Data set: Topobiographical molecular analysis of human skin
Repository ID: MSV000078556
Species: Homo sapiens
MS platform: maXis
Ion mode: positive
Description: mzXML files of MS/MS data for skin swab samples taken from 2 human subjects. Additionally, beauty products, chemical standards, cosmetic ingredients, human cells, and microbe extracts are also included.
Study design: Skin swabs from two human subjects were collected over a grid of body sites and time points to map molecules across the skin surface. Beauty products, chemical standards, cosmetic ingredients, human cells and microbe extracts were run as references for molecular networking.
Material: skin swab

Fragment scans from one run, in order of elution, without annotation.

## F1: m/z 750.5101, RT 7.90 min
173.149,506
269.720,386
328.261,349
337.102,1000
713.520,434
730.565,554
746.555,482
746.603,771
747.474,675
747.595,614

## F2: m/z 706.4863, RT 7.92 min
163.076,67
337.097,53
365.133,1000
366.135,193
367.138,64
385.320,45
461.285,45
685.536,79
702.564,101
703.563,157

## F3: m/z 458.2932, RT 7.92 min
151.094,245
217.084,75
219.171,96
299.295,73
361.328,1000
362.330,202
423.358,68
425.334,73
456.269,94
456.344,167

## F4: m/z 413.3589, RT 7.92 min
117.068,61
145.097,65
213.161,55
215.177,64
255.210,67
297.252,56
395.367,210
396.368,74
411.310,76
411.360,1000

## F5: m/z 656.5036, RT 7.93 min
133.084,184
177.110,148
221.136,85
265.161,98
313.308,118
357.334,89
415.253,119
639.502,1000
640.505,391
641.506,95

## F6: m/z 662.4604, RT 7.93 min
133.083,392
337.105,217
359.333,469
365.132,322
417.259,294
641.510,259
642.507,539
658.537,818
659.536,1000
660.536,231

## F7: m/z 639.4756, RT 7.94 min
133.084,705
177.110,1000
221.137,432
265.167,225
269.276,247
313.310,506
337.098,282
357.334,502
397.236,233
415.250,348

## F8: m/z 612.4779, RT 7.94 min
133.084,117
177.110,93
221.137,94
269.279,64
313.311,140
357.334,86
371.225,97
595.475,1000
596.478,328
597.482,78

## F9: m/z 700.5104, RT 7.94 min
133.086,317
163.072,553
221.138,276
337.104,1000
343.150,333
540.461,284
541.467,382
542.454,350
683.526,602
684.530,390

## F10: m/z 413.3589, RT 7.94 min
95.084,83
107.048,99
109.102,77
119.083,69
159.116,62
241.191,79
395.366,94
396.366,79
411.304,79
411.360,1000

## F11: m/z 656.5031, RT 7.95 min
133.084,220
177.111,194
313.306,165
371.226,100
415.252,98
416.248,97
639.501,1000
640.509,615
641.512,144
642.497,98

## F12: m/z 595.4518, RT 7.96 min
133.084,1000
177.110,661
221.138,338
269.279,242
309.189,204
313.309,379
327.195,201
357.338,491
371.227,557
551.458,193
